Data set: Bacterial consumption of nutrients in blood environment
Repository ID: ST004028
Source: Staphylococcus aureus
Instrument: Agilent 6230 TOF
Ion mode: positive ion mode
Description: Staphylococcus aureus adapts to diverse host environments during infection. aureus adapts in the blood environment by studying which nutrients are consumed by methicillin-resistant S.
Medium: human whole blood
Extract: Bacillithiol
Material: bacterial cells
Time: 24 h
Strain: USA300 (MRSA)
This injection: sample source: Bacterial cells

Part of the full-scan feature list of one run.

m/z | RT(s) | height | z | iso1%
297.152 | 1119 | 1.0e4 | - | -
299.092 | 1119 | 8.4e3 | - | -
246.067 | 1120 | 2.3e4 | - | -
205.058 | 1120 | 1.7e4 | - | -
246.122 | 1120 | 1.5e4 | - | -
352.958 | 1120 | 9.6e3 | - | -
172.088 | 1121 | 1.1e4 | - | -
199.127 | 1122 | 8.8e3 | - | -
115.044 | 1123 | 3.4e4 | - | -
56.974 | 1123 | 1.4e4 | - | -
175.037 | 1124 | 9.8e3 | - | -
173.069 | 1125 | 4.4e4 | - | -
322.190 | 1125 | 1.7e4 | - | -
262.099 | 1125 | 1.3e4 | - | -
279.108 | 1125 | 1.2e4 | - | -
158.009 | 1125 | 1.0e4 | - | -
178.126 | 1125 | 9.4e3 | - | -
280.173 | 1126 | 1.2e4 | - | -
185.597 | 1126 | 1.0e4 | - | -
171.089 | 1127 | 2.0e4 | - | -
291.101 | 1127 | 1.1e4 | - | -
172.092 | 1127 | 1.0e4 | - | -
285.111 | 1128 | 1.6e4 | - | -
178.122 | 1128 | 1.0e4 | - | -
173.077 | 1129 | 4.5e4 | - | -
212.105 | 1129 | 8.6e3 | - | -
276.095 | 1129 | 8.2e3 | - | -
84.995 | 1130 | 1.7e4 | - | -
270.114 | 1130 | 1.3e4 | - | -
281.126 | 1130 | 1.2e4 | - | -
216.085 | 1130 | 1.0e4 | - | -
321.026 | 1130 | 8.3e3 | - | -
182.099 | 1132 | 2.2e4 | - | -
277.109 | 1132 | 1.1e4 | - | -
104.060 | 1132 | 9.0e3 | - | -
329.152 | 1132 | 7.8e3 | - | -
219.054 | 1134 | 8.9e3 | - | -
195.096 | 1135 | 3.8e4 | - | -
337.054 | 1135 | 1.3e4 | - | -
206.155 | 1136 | 4.8e4 | - | -
293.126 | 1136 | 1.8e4 | - | -
278.215 | 1136 | 1.5e4 | - | -
153.073 | 1136 | 1.0e4 | - | -
254.112 | 1136 | 1.0e4 | - | -
235.101 | 1137 | 1.7e4 | - | -
248.085 | 1137 | 1.3e4 | - | -
149.578 | 1137 | 1.3e4 | - | -
313.159 | 1138 | 9.4e3 | - | -
132.080 | 1140 | 3.1e4 | - | -
262.094 | 1140 | 1.3e4 | - | -
305.117 | 1140 | 1.1e4 | - | -
212.102 | 1140 | 9.4e3 | - | -
182.096 | 1141 | 2.0e4 | - | -
248.088 | 1141 | 1.3e4 | - | -
291.105 | 1141 | 1.1e4 | - | -
178.124 | 1141 | 9.9e3 | - | -
276.092 | 1141 | 9.6e3 | - | -
252.991 | 1141 | 9.3e3 | - | -
228.099 | 1142 | 3.2e4 | - | -
159.011 | 1142 | 2.3e4 | - | -
147.003 | 1142 | 8.4e3 | - | -
132.074 | 1143 | 2.7e4 | - | -
76.036 | 1143 | 2.2e4 | - | -
216.081 | 1146 | 9.5e3 | - | -
293.126 | 1149 | 2.0e4 | - | -
277.106 | 1149 | 1.0e4 | - | -
178.119 | 1149 | 9.9e3 | - | -
278.146 | 1149 | 9.3e3 | - | -
256.112 | 1151 | 7.9e3 | - | -
299.101 | 1151 | 7.9e3 | - | -
337.052 | 1152 | 1.1e4 | - | -
352.959 | 1152 | 9.6e3 | - | -
219.057 | 1152 | 9.4e3 | - | -
104.059 | 1153 | 9.3e3 | - | -
285.110 | 1155 | 1.5e4 | - | -
280.173 | 1155 | 1.2e4 | - | -
233.077 | 1156 | 1.7e4 | - | -
236.116 | 1156 | 9.6e3 | - | -
199.084 | 1157 | 1.1e4 | - | -
113.047 | 1158 | 1.1e4 | - | -
362.981 | 1158 | 8.5e3 | - | -
246.123 | 1160 | 1.5e4 | - | -
279.110 | 1160 | 1.4e4 | - | -
142.073 | 1160 | 8.7e3 | - | -
173.077 | 1161 | 4.6e4 | - | -
195.098 | 1161 | 3.9e4 | - | -
182.100 | 1161 | 2.1e4 | - | -
233.074 | 1161 | 1.7e4 | - | -
305.116 | 1161 | 1.2e4 | - | -
178.123 | 1161 | 9.3e3 | - | -
149.576 | 1163 | 1.2e4 | - | -
297.152 | 1163 | 1.2e4 | - | -
159.008 | 1164 | 2.3e4 | - | -
104.061 | 1164 | 8.8e3 | - | -
299.101 | 1164 | 7.9e3 | - | -
293.129 | 1165 | 2.0e4 | - | -
199.127 | 1165 | 8.6e3 | - | -
329.157 | 1165 | 8.5e3 | - | -
281.128 | 1166 | 1.3e4 | - | -
280.171 | 1166 | 1.1e4 | - | -
171.090 | 1167 | 1.9e4 | - | -
310.199 | 1167 | 1.3e4 | - | -
323.159 | 1167 | 8.3e3 | - | -
235.104 | 1168 | 1.5e4 | - | -
200.052 | 1168 | 1.5e4 | - | -
302.971 | 1168 | 1.1e4 | - | -
189.061 | 1169 | 9.3e3 | - | -
147.003 | 1169 | 8.7e3 | - | -
296.156 | 1169 | 8.5e3 | - | -
146.574 | 1169 | 8.1e3 | - | -
108.106 | 1170 | 1.0e4 | - | -
266.108 | 1170 | 8.4e3 | - | -
142.069 | 1171 | 1.2e4 | - | -
246.066 | 1172 | 2.3e4 | - | -
291.104 | 1172 | 1.1e4 | - | -
212.104 | 1173 | 9.6e3 | - | -
149.119 | 1174 | 2.8e4 | - | -
216.087 | 1174 | 1.0e4 | - | -
269.118 | 1175 | 5.0e4 | - | -
279.114 | 1175 | 1.3e4 | - | -
224.106 | 1175 | 8.1e3 | - | -
297.147 | 1176 | 1.1e4 | - | -
132.074 | 1177 | 2.6e4 | - | -
199.081 | 1177 | 1.0e4 | - | -
285.110 | 1178 | 1.4e4 | - | -
325.154 | 1178 | 8.2e3 | - | -
223.101 | 1179 | 2.2e4 | - | -
307.114 | 1180 | 1.6e4 | - | -
196.093 | 1180 | 1.5e4 | - | -
278.214 | 1181 | 1.7e4 | - | -
296.158 | 1181 | 8.5e3 | - | -
195.098 | 1183 | 3.8e4 | - | -
327.130 | 1183 | 1.3e4 | - | -
172.091 | 1183 | 1.0e4 | - | -
229.055 | 1184 | 1.9e4 | - | -
256.521 | 1184 | 7.8e3 | - | -
277.110 | 1185 | 1.2e4 | - | -
240.123 | 1185 | 1.1e4 | - | -
158.010 | 1185 | 9.7e3 | - | -
159.010 | 1186 | 2.2e4 | - | -
322.188 | 1186 | 1.7e4 | - | -
307.117 | 1186 | 1.5e4 | - | -
192.066 | 1187 | 1.6e4 | - | -
92.067 | 1188 | 1.5e4 | - | -
212.103 | 1188 | 1.0e4 | - | -
279.118 | 1189 | 1.4e4 | - | -
335.033 | 1189 | 1.1e4 | - | -
323.162 | 1189 | 8.1e3 | - | -
173.031 | 1190 | 3.0e4 | - | -
362.982 | 1190 | 8.0e3 | - | -
233.077 | 1191 | 1.7e4 | - | -
297.152 | 1191 | 1.3e4 | - | -
175.043 | 1191 | 9.3e3 | - | -
147.001 | 1191 | 8.7e3 | - | -
316.977 | 1192 | 8.3e3 | - | -
315.025 | 1193 | 1.1e4 | - | -
273.079 | 1193 | 1.0e4 | - | -
295.207 | 1194 | 2.0e4 | - | -
296.154 | 1194 | 8.1e3 | - | -
266.106 | 1194 | 7.8e3 | - | -
322.184 | 1195 | 1.5e4 | - | -
246.122 | 1196 | 1.4e4 | - | -
248.091 | 1196 | 1.4e4 | - | -
188.060 | 1197 | 1.8e4 | - | -
280.174 | 1197 | 1.3e4 | - | -
224.102 | 1198 | 8.6e3 | - | -
278.214 | 1199 | 1.4e4 | - | -
234.112 | 1199 | 1.4e4 | - | -
104.058 | 1199 | 8.7e3 | - | -
235.106 | 1200 | 1.5e4 | - | -
277.117 | 1200 | 1.1e4 | - | -
175.040 | 1201 | 9.3e3 | - | -
204.124 | 1202 | 9.6e3 | - | -
254.111 | 1202 | 9.0e3 | - | -
272.100 | 1203 | 1.2e4 | - | -
293.128 | 1204 | 2.3e4 | - | -
115.081 | 1204 | 1.4e4 | - | -
252.992 | 1204 | 8.3e3 | - | -
210.101 | 1205 | 2.4e4 | - | -
200.052 | 1205 | 1.4e4 | - | -
327.133 | 1205 | 1.3e4 | - | -
104.105 | 1206 | 1.5e4 | - | -
285.113 | 1207 | 1.5e4 | - | -
262.097 | 1207 | 1.4e4 | - | -
192.068 | 1207 | 1.2e4 | - | -
236.117 | 1207 | 1.2e4 | - | -
219.055 | 1207 | 9.8e3 | - | -
294.014 | 1207 | 8.9e3 | - | -
224.107 | 1207 | 7.8e3 | - | -
246.066 | 1208 | 2.3e4 | - | -
322.190 | 1208 | 1.6e4 | - | -
153.075 | 1208 | 9.8e3 | - | -
189.059 | 1208 | 8.9e3 | - | -
270.116 | 1210 | 1.4e4 | - | -
273.082 | 1210 | 1.1e4 | - | -
108.106 | 1210 | 9.5e3 | - | -
199.082 | 1211 | 1.1e4 | - | -
132.080 | 1212 | 3.0e4 | - | -
276.991 | 1213 | 8.5e3 | - | -
269.117 | 1214 | 5.0e4 | - | -
